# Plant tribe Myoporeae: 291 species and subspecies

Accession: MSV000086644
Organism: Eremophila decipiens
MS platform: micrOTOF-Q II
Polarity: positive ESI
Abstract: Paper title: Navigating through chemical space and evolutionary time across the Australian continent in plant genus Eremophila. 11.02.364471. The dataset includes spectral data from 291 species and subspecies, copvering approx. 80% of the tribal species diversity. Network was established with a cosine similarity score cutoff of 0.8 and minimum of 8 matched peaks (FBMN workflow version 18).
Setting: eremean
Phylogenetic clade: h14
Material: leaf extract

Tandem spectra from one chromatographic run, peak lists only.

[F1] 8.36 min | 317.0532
302.042[100]
303.042[19]
168.006[4]
304.058[4]
241.091[2]

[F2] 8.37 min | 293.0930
147.045[100]
119.048[14]
148.051[10]
83.047[4]
91.053[3]
109.066[3]
141.079[3]
87.046[3]
67.057[2]

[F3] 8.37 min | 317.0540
302.043[100]
303.043[22]
241.126[2]
149.148[2]
244.166[2]
118.897[2]

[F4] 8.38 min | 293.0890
147.044[100]
148.047[12]
119.050[11]
91.051[4]

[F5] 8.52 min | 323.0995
177.054[100]
145.030[24]
178.061[12]
163.040[10]
117.037[7]
137.062[4]
217.083[4]
231.076[4]

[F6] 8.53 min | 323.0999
177.055[100]
145.029[26]
178.061[11]
146.027[4]
163.041[3]
286.165[3]
231.065[3]
149.062[3]

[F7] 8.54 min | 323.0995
177.055[100]
145.028[35]
178.059[10]
146.030[4]
117.034[4]
163.038[4]
83.048[4]
179.056[3]
137.061[2]

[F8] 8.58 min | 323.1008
177.054[100]
145.028[29]
178.060[11]
146.031[5]
117.034[4]
149.065[2]
137.062[2]

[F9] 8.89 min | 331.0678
316.058[100]
317.071[17]
70.079[9]
195.070[9]
191.068[8]

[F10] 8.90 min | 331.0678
316.058[100]
317.056[34]
317.108[12]
79.053[10]

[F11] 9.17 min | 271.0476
153.019[100]
119.051[28]

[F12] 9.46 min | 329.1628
311.164[100]
255.103[82]
203.070[51]
315.050[49]
109.101[39]
81.069[38]
231.066[32]
215.071[30]
207.062[25]
316.058[24]
273.100[23]
189.056[23]
201.052[19]
221.082[18]
95.085[18]
270.056[18]
229.092[17]
269.117[16]
312.168[16]
227.101[16]
245.087[16]
214.062[16]

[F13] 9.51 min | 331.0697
315.051[100]
311.168[55]
255.108[52]
316.065[51]
95.084[48]
109.100[39]
203.070[38]
81.070[24]
312.166[22]
256.111[22]
270.062[22]
221.082[19]
207.062[18]
329.199[18]
286.088[17]
201.050[16]
302.040[14]
312.213[14]
216.061[14]
231.068[14]
189.056[14]
123.123[13]

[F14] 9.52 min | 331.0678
315.049[100]
255.102[79]
316.064[56]
311.160[50]
203.069[37]
109.100[31]
315.099[28]
229.084[27]
312.167[25]
287.044[24]
270.066[24]
329.191[23]
187.079[21]
227.105[21]
317.093[20]
81.073[19]
229.161[19]
256.103[18]
67.054[18]
221.078[18]
189.054[17]
227.068[17]

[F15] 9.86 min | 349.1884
189.055[100]
203.071[76]
207.064[75]
221.080[49]
201.052[25]
217.079[22]
331.191[19]
313.184[19]
187.037[17]
69.070[14]
257.116[13]
208.072[13]
229.086[12]
190.060[11]
243.099[10]
247.119[10]
215.071[9]
332.190[8]
219.067[8]
204.074[7]
217.120[7]
205.078[6]

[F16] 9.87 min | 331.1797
316.056[100]
317.058[26]
189.054[13]
163.165[6]
187.038[6]
229.091[5]
313.187[5]
201.100[5]
255.124[5]
257.107[5]
301.044[5]
311.167[5]
247.095[5]
203.072[5]
147.057[4]
284.194[4]
213.066[4]
123.066[4]

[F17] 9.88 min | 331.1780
316.058[100]
317.058[21]
189.051[14]
311.162[8]
69.069[7]
243.098[7]
298.045[7]
318.072[6]
215.074[6]
177.089[6]
273.176[6]
255.108[5]
203.078[5]
221.081[5]
109.098[5]
201.056[5]
205.085[5]
95.084[5]
191.069[5]
313.174[4]
241.139[4]
273.042[4]

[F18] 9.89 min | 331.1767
316.055[100]
317.061[23]
203.082[16]
311.162[15]
189.059[11]
215.069[11]
229.083[8]
231.072[8]
256.106[8]
313.180[8]
227.100[7]
69.068[7]
201.061[7]
207.068[7]
109.100[7]
255.157[7]
112.118[6]
255.106[6]
95.092[6]
165.032[6]
197.089[6]
187.073[6]

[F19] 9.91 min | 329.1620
316.057[100]
311.166[63]
255.101[39]
109.100[26]
312.170[21]
189.053[19]
95.085[13]
207.066[12]
227.068[12]
213.057[11]
298.050[11]
241.084[10]
223.112[9]
201.063[9]
256.103[9]
215.067[9]
287.071[9]
187.077[8]
313.183[8]
203.069[7]
245.097[7]
69.071[7]

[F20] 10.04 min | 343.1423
244.072[100]
243.066[37]
231.065[29]
95.086[29]
325.149[17]
245.076[13]
326.147[11]
227.104[11]
229.090[11]
67.054[9]
257.074[8]
232.083[7]
283.130[7]
197.120[6]
246.123[6]
227.067[6]
295.115[6]
267.089[5]
307.142[5]
230.073[5]
279.138[5]
265.078[5]

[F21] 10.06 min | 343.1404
244.075[100]
231.067[50]
243.066[40]
95.086[29]
325.145[24]
245.078[19]
326.152[13]
230.057[8]
81.070[7]
215.071[7]
216.072[7]
246.084[7]
67.054[7]
270.083[6]
155.128[6]
279.141[6]
227.104[5]
255.075[5]
227.068[5]
232.068[5]
163.029[4]
199.099[4]

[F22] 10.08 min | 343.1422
244.072[100]
231.068[44]
95.086[37]
245.080[27]
243.068[23]
325.144[22]
213.125[9]
326.142[9]
279.145[9]
81.071[8]
232.064[8]
227.068[8]
241.086[6]
256.066[6]
265.129[5]
269.061[5]
279.198[4]

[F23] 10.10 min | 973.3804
511.236[100]
673.290[47]
512.239[39]
655.269[35]
657.291[32]
674.299[31]
493.217[31]
657.368[26]
658.292[21]
673.365[21]
809.333[18]
494.229[12]
639.270[12]
655.328[12]
656.300[11]
263.091[11]
819.335[9]
810.334[9]
465.242[8]
391.134[8]
659.281[8]
513.235[8]

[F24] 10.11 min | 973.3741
511.233[100]
673.282[36]
657.294[34]
493.221[29]
512.242[20]
674.297[19]
658.299[15]
639.282[12]
656.285[11]
655.287[10]
810.348[8]
809.323[7]
493.308[7]
494.222[6]
513.259[6]
655.366[5]
465.222[5]
801.363[5]
819.378[5]
263.088[5]
640.329[4]
820.320[4]

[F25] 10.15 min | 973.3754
511.232[100]
673.292[29]
493.224[26]
512.237[24]
657.296[21]
658.305[17]
494.221[11]
674.317[10]
656.282[10]
655.273[10]
465.241[9]
819.323[6]
621.256[6]
639.351[6]
513.235[5]
147.068[4]
819.514[4]
809.356[3]
639.276[3]
810.423[3]

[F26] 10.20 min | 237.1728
219.175[100]
204.150[80]
111.082[49]
189.129[25]
135.077[25]
147.117[17]
220.181[16]
97.065[15]
163.110[12]
109.102[12]
190.131[10]
205.156[8]
176.124[7]
219.075[7]
161.090[7]
221.185[7]
83.083[7]
121.102[6]
164.119[6]
105.072[6]
91.055[6]
159.149[5]

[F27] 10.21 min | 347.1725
329.175[100]
189.057[75]
207.065[58]
311.160[31]
330.180[23]
203.074[21]
187.039[19]
109.102[19]
127.112[16]
243.104[16]
255.111[16]
229.126[15]
71.050[13]
312.164[13]
215.108[13]
227.072[13]
190.063[12]
285.180[11]
283.170[11]
201.056[10]
221.092[10]
287.135[10]

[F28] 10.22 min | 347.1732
329.176[100]
189.053[98]
207.065[42]
203.071[35]
311.168[33]
330.179[30]
109.101[23]
243.102[18]
127.111[14]
71.050[13]
201.054[13]
255.100[12]
231.107[11]
269.118[11]
229.126[11]
312.158[10]
345.095[10]
208.065[9]
217.121[9]
221.081[9]
285.183[9]
257.121[8]

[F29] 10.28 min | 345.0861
189.054[100]
203.070[56]
329.173[54]
311.164[40]
207.071[36]
330.079[30]
327.154[27]
329.062[21]
330.171[20]
127.112[19]
109.103[18]
243.097[16]
229.113[16]
301.192[15]
249.109[15]
95.086[14]
231.102[13]
187.069[13]
241.083[12]
216.098[11]
227.071[11]
269.119[11]

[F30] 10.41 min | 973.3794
503.267[100]
485.257[50]
325.093[28]
504.268[26]
486.258[16]
163.042[12]
505.285[9]
631.293[9]
326.091[6]
493.225[5]
810.358[5]
649.319[5]
471.115[5]
657.300[5]
665.329[5]
487.240[4]
309.096[4]
827.439[4]
511.187[4]
674.300[4]
